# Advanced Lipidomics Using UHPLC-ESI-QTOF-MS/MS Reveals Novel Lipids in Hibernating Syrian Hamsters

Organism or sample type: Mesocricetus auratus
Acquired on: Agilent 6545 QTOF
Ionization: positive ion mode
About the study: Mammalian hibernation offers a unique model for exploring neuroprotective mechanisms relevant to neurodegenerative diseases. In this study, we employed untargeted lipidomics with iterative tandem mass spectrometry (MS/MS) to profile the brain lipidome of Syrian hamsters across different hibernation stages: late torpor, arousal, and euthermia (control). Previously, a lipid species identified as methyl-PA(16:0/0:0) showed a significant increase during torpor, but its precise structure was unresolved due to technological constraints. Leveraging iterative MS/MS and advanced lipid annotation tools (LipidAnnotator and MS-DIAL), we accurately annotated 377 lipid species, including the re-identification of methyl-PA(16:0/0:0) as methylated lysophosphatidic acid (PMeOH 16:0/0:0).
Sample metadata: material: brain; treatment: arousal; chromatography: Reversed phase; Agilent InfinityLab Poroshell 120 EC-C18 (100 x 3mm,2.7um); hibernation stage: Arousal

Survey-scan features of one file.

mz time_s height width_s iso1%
899.746 915 7.7e2 9 -
550.989 915 5.9e2 37 -
361.224 915 5.6e2 24 -
509.020 916 1.0e3 319 -
273.184 916 6.9e2 35 -
184.133 916 5.5e2 9 -
343.131 916 5.0e2 10 -
578.987 917 1.5e3 324 -
185.169 917 9.2e2 17 -
320.294 917 5.5e2 34 -
922.862 917 5.4e2 17 -
171.156 918 2.1e3 383 -
466.370 918 6.5e2 10 -
358.367 918 5.4e2 17 -
258.279 918 5.2e2 32 -
256.300 918 4.8e2 16 -
120.984 919 5.9e2 83 -
562.992 920 2.0e3 343 -
449.035 920 6.4e2 228 -
737.541 920 5.8e2 46 -
378.331 920 5.5e2 19 -
703.539 920 5.5e2 16 -
224.212 920 5.3e2 29 -
950.894 920 5.0e2 9 -
484.384 921 6.2e2 108 -
773.642 921 5.2e2 29 -
251.184 922 5.7e2 24 -
309.228 922 5.3e2 35 -
430.293 922 5.3e2 14 -
151.122 923 8.8e2 25 -
962.954 923 8.1e2 8 64
214.012 923 5.7e2 28 -
341.228 923 5.4e2 36 -
240.154 923 5.2e2 19 -
300.202 924 2.0e3 455 -
676.984 924 8.0e2 316 -
142.159 924 5.9e2 21 -
440.358 924 5.7e2 8 -
807.791 924 5.4e2 11 -
157.975 924 5.0e2 7 -
652.411 925 7.8e2 339 -
444.309 925 6.7e2 113 -
498.401 925 6.2e2 69 -
566.428 926 6.2e2 10 -
439.146 926 5.6e2 50 -
528.409 926 5.5e2 28 -
521.336 926 5.4e2 51 -
179.035 926 5.1e2 21 -
607.018 927 1.0e3 310 -
962.929 927 6.1e2 5 -
465.387 928 8.7e2 34 -
351.037 928 5.1e2 22 -
226.988 929 1.2e3 20 -
269.999 929 6.9e2 255 -
267.053 929 5.5e2 20 -
128.126 930 1.5e3 24 -
550.628 930 7.5e2 113 -
122.096 930 7.2e2 58 -
823.749 930 5.7e2 41 73
177.013 930 5.3e2 55 -
1037.906 931 7.7e2 31 82
116.107 931 6.0e2 59 -
168.149 931 5.5e2 26 -
680.480 931 5.1e2 37 -
119.089 932 6.0e2 30 -
484.410 932 5.9e2 56 -
361.223 932 5.6e2 20 -
934.868 932 5.4e2 19 -
604.978 932 5.1e2 37 -
457.410 933 7.3e2 264 -
227.213 933 5.3e2 10 -
297.201 933 5.1e2 9 -
341.397 933 5.0e2 36 -
312.362 934 1.0e3 158 -
133.086 934 7.9e2 200 -
477.311 934 6.9e2 151 -
379.281 934 5.9e2 55 -
617.007 934 4.9e2 36 -
305.303 935 3.4e3 426 -
933.860 935 8.3e2 25 -
466.369 935 5.7e2 14 -
286.961 935 5.1e2 15 -
960.883 935 4.9e2 24 -
907.843 936 2.7e3 20 68
333.334 936 1.5e3 419 -
871.771 936 5.7e2 13 -
103.955 936 5.6e2 58 -
270.315 936 5.5e2 7 -
344.297 936 5.1e2 14 -
866.812 937 1.2e3 21 59
279.159 937 7.6e2 190 -
251.185 937 6.3e2 34 -
696.437 937 5.4e2 45 -
321.228 937 5.1e2 5 -
112.112 938 3.6e3 375 -
126.111 938 2.8e3 401 -
416.373 938 6.0e2 141 -
850.986 938 5.1e2 18 -
432.280 939 2.7e3 449 -
565.966 939 5.4e2 46 -
494.566 939 5.2e2 11 -
270.998 939 5.2e2 12 -
959.878 939 5.1e2 17 -
267.053 939 5.0e2 23 -
480.409 939 4.9e2 8 -
760.578 939 4.8e2 33 -
337.179 940 6.5e2 161 -
378.329 940 5.0e2 7 -
142.159 940 4.9e2 22 -
126.974 941 5.2e2 7 -
586.462 942 6.2e2 65 -
184.133 942 5.5e2 15 -
440.357 942 5.0e2 20 -
927.004 942 4.9e2 24 -
436.386 943 5.2e2 20 -
214.982 943 5.0e2 24 -
144.102 943 4.9e2 33 -
660.990 944 1.3e3 324 -
150.127 944 6.4e2 53 -
542.426 944 5.9e2 24 -
343.131 944 5.7e2 10 -
226.993 945 1.0e3 15 -
591.023 945 1.0e3 324 -
402.233 945 6.5e2 14 -
227.216 945 6.4e2 6 -
484.384 945 5.0e2 27 -
976.972 946 8.3e2 9 61
192.138 946 5.2e2 17 -
508.456 946 5.1e2 6 -
538.948 946 4.9e2 26 -
392.355 947 6.8e2 47 -
351.194 947 5.8e2 39 -
550.989 947 5.0e2 26 -
444.309 948 5.8e2 59 -
644.995 949 1.3e3 313 -
405.368 949 1.1e3 345 -
637.623 949 5.6e2 12 -
165.138 950 6.6e2 57 -
136.112 950 5.4e2 26 -
469.316 950 5.3e2 36 -
227.001 951 9.1e2 7 -
797.016 951 5.8e2 88 -
284.993 952 2.2e3 325 -
196.181 952 1.2e3 167 -
485.440 952 7.3e2 274 -
1051.922 952 6.0e2 21 -
214.011 952 5.5e2 18 -
400.344 953 1.1e3 307 -
336.311 953 8.6e2 275 -
702.974 953 6.2e2 36 -
624.620 953 5.6e2 24 -
466.369 953 5.3e2 28 -
571.430 953 5.3e2 21 -
280.996 954 6.0e2 16 -
703.539 954 5.5e2 28 -
239.022 955 1.2e3 340 -
309.228 955 7.2e2 109 -
151.122 955 5.6e2 50 -
667.645 955 5.3e2 28 -
256.300 955 5.2e2 38 -
509.418 955 5.0e2 8 -
284.331 956 4.0e3 440 -
226.988 956 1.2e3 53 -
319.284 956 7.7e2 234 -
866.801 956 5.7e2 16 -
339.037 956 5.5e2 13 -
810.970 957 6.2e2 25 -
344.298 957 5.0e2 22 -
361.222 957 4.9e2 17 -
906.848 958 1.2e3 12 -
973.891 958 8.1e2 27 -
200.165 958 4.9e2 5 -
123.091 958 4.9e2 21 -
947.874 959 3.0e3 11 56
377.015 959 1.0e3 221 -
911.799 959 5.7e2 6 -
227.219 959 5.4e2 14 -
224.212 959 5.3e2 11 -
213.045 960 1.4e3 343 -
358.367 960 5.5e2 36 -
122.054 960 5.3e2 9 -
458.325 960 5.0e2 14 -
829.004 960 4.8e2 29 -
885.787 961 3.1e3 9 57
108.081 961 6.6e2 95 -
240.153 961 6.5e2 94 -
101.060 961 5.4e2 8 -
553.530 961 5.1e2 36 -
901.761 962 3.1e3 9 64
267.017 962 1.1e3 311 -
800.974 962 6.8e2 291 -
974.897 962 5.9e2 19 -
228.196 963 5.9e2 15 -
402.233 963 5.2e2 10 -
128.126 964 1.3e3 31 -
824.762 964 4.9e2 17 -
169.133 965 9.0e2 342 -
229.002 966 6.0e2 23 -
604.978 966 5.3e2 29 -
103.955 966 5.2e2 16 -
339.037 966 5.2e2 40 -
726.998 966 5.0e2 13 -
100.112 967 1.5e3 258 -
715.011 967 5.7e2 10 -
637.623 967 5.1e2 9 -
286.960 967 4.9e2 9 -
604.958 967 4.9e2 12 -
433.284 968 8.1e2 336 -
133.086 968 7.2e2 124 -
558.438 968 5.8e2 42 -
484.384 968 5.7e2 17 -
214.982 968 5.4e2 53 -
344.228 969 3.0e3 479 -
550.989 969 5.9e2 16 -
213.159 969 5.3e2 12 -
457.288 969 5.1e2 18 -
334.223 969 5.0e2 21 -
506.390 970 1.5e3 417 -
409.003 970 7.0e2 206 -
990.986 970 5.7e2 8 -
440.357 970 5.3e2 43 -
787.017 970 5.1e2 57 -
170.998 970 4.9e2 12 -
613.477 971 5.6e2 37 -
414.981 971 5.2e2 14 -
157.975 971 5.1e2 9 -
343.131 971 5.0e2 12 -
198.185 972 4.0e3 385 -
110.084 972 1.0e3 76 -
227.219 972 5.6e2 14 -
280.997 972 5.3e2 24 -
123.117 972 5.2e2 16 -
192.138 974 6.6e2 37 -
760.580 974 5.3e2 10 -
466.373 974 5.2e2 16 -
521.336 974 5.1e2 21 -
469.317 974 4.8e2 30 -
421.004 975 2.0e3 336 -
311.006 975 1.1e3 268 -
144.102 975 6.6e2 24 -
400.378 975 6.2e2 19 -
179.118 975 5.0e2 20 -
256.998 976 1.8e3 348 -
427.389 976 7.2e2 265 -
119.089 976 6.5e2 15 -
270.997 976 5.6e2 23 -
172.133 976 5.3e2 9 -
935.875 977 2.0e3 22 70
167.964 977 6.9e2 93 -
430.293 977 6.3e2 46 -
528.410 977 5.4e2 10 -
227.001 978 1.0e3 21 -
538.948 978 5.5e2 21 -
284.179 978 5.1e2 18 -
360.362 979 1.7e3 424 32
117.147 979 8.1e2 278 -
689.523 979 5.2e2 59 -
367.033 980 8.0e2 288 -
813.010 980 7.1e2 308 -
273.184 980 5.1e2 18 -
898.972 980 5.1e2 24 -
271.973 981 9.5e2 68 -
356.333 981 9.5e2 178 -
414.982 981 5.3e2 18 -
794.977 981 5.0e2 8 -
425.367 982 1.6e3 136 -
184.133 982 5.4e2 7 -
866.982 983 6.9e2 179 -
465.331 983 6.8e2 79 -
228.196 983 5.5e2 17 -
651.646 983 5.4e2 9 -
383.328 983 4.8e2 12 -
126.128 984 2.4e3 366 -
109.101 984 5.6e2 39 -
823.749 984 4.9e2 33 -
351.193 984 4.9e2 6 -
961.892 985 7.5e2 27 -
565.965 985 5.4e2 15 -
300.290 985 5.0e2 33 -
187.031 986 7.1e2 13 -
215.983 986 6.9e2 75 -
177.014 986 5.3e2 11 -
112.095 987 1.9e3 383 -
421.362 987 1.2e3 352 -
784.981 987 9.6e2 331 -
705.015 987 6.6e2 249 -
760.579 987 6.0e2 21 -
624.620 987 5.5e2 64 -
392.990 988 9.1e2 100 -
894.845 988 7.4e2 25 -
150.127 988 6.1e2 23 -
987.905 988 5.6e2 21 -
465.388 989 9.0e2 83 -
962.894 989 8.2e2 19 -
696.437 989 5.7e2 17 -
439.150 989 5.3e2 7 -
542.427 989 5.0e2 32 -
284.179 990 7.4e2 29 -
550.988 990 6.1e2 67 -
702.973 990 5.0e2 25 -
866.800 990 4.9e2 27 -
179.035 990 4.8e2 5 -
436.999 991 1.5e3 342 -
565.364 991 5.7e2 9 -
604.969 991 5.4e2 17 -
267.053 991 5.3e2 32 -
824.517 991 4.9e2 21 -
388.317 992 1.3e3 174 -
190.126 992 9.4e2 114 -
227.001 992 8.6e2 12 -
318.279 992 7.4e2 306 -
484.411 992 6.4e2 72 -
613.476 992 6.3e2 87 -
226.991 993 1.1e3 14 -
758.987 993 7.6e2 291 -
166.123 994 6.1e2 15 -
183.186 994 6.1e2 16 -
498.400 995 7.2e2 67 -
349.020 995 7.0e2 86 -
320.294 995 5.9e2 33 -
361.365 995 5.7e2 50 -
736.997 996 6.7e2 51 -
177.014 996 5.4e2 32 -
549.972 996 5.2e2 45 -
721.007 996 4.9e2 37 -
512.415 997 4.0e3 455 -
358.367 997 5.6e2 44 -
333.299 998 5.9e2 157 -
726.996 998 4.9e2 23 -
402.233 998 4.8e2 19 -
479.405 999 1.1e3 350 -
528.437 999 5.7e2 50 -
321.227 999 5.6e2 56 -
339.001 1000 1.4e3 343 -
493.025 1001 1.0e3 331 -
465.030 1001 8.5e2 217 -
119.089 1001 6.1e2 30 -
457.289 1001 6.1e2 19 -
300.290 1001 5.9e2 27 -
251.184 1001 5.3e2 9 -
454.374 1001 4.9e2 36 -
393.297 1002 6.8e2 45 -
355.033 1002 6.1e2 123 -
553.530 1002 5.4e2 20 -
184.134 1002 5.3e2 19 -
507.393 1002 5.0e2 14 -
273.185 1002 5.0e2 8 -
140.126 1003 1.9e3 387 -
286.961 1003 6.5e2 5 -
609.592 1003 6.4e2 127 -
226.992 1005 1.2e3 8 -
759.652 1005 6.1e2 85 -
703.537 1005 5.8e2 66 -
151.122 1005 5.4e2 41 -
697.652 1005 5.4e2 14 -
172.096 1006 7.5e2 68 -
253.002 1006 6.5e2 13 -
285.334 1007 1.0e3 164 -
436.385 1007 6.0e2 22 -
136.112 1008 7.7e2 58 -
162.112 1008 7.3e2 53 -
138.091 1008 6.7e2 120 -
810.972 1008 5.4e2 15 -
744.943 1008 5.3e2 8 -
621.520 1009 7.2e2 256 -
168.150 1009 5.3e2 19 -
388.254 1010 3.0e3 427 -
227.001 1010 1.1e3 6 -
116.107 1010 7.5e2 91 -
383.027 1010 6.5e2 60 -
227.214 1010 6.1e2 16 -
1001.920 1010 5.4e2 19 -
256.299 1010 4.9e2 15 -
165.137 1011 5.7e2 80 -
122.096 1012 6.1e2 36 -
187.031 1012 5.7e2 24 -
921.859 1012 5.3e2 33 -
444.308 1012 5.2e2 45 -
280.996 1012 4.8e2 10 -
251.186 1013 6.6e2 8 -
379.280 1013 5.9e2 50 -
466.369 1013 5.4e2 33 -
363.310 1014 1.0e3 348 -
571.429 1014 6.0e2 18 -
975.906 1015 8.8e2 23 -
439.147 1015 5.5e2 45 -
101.060 1015 5.4e2 46 -
341.396 1015 5.2e2 13 -
392.355 1015 5.0e2 13 -
929.792 1016 3.2e3 10 65
553.371 1016 5.2e2 49 -
913.819 1017 3.3e3 10 64
159.000 1017 1.7e3 330 -
395.356 1018 1.1e3 352 -
506.959 1018 5.4e2 7 -
464.994 1019 1.7e3 336 -
242.006 1019 1.1e3 213 -
372.322 1019 7.9e2 100 -
443.012 1019 7.1e2 235 -
484.384 1019 6.5e2 75 -
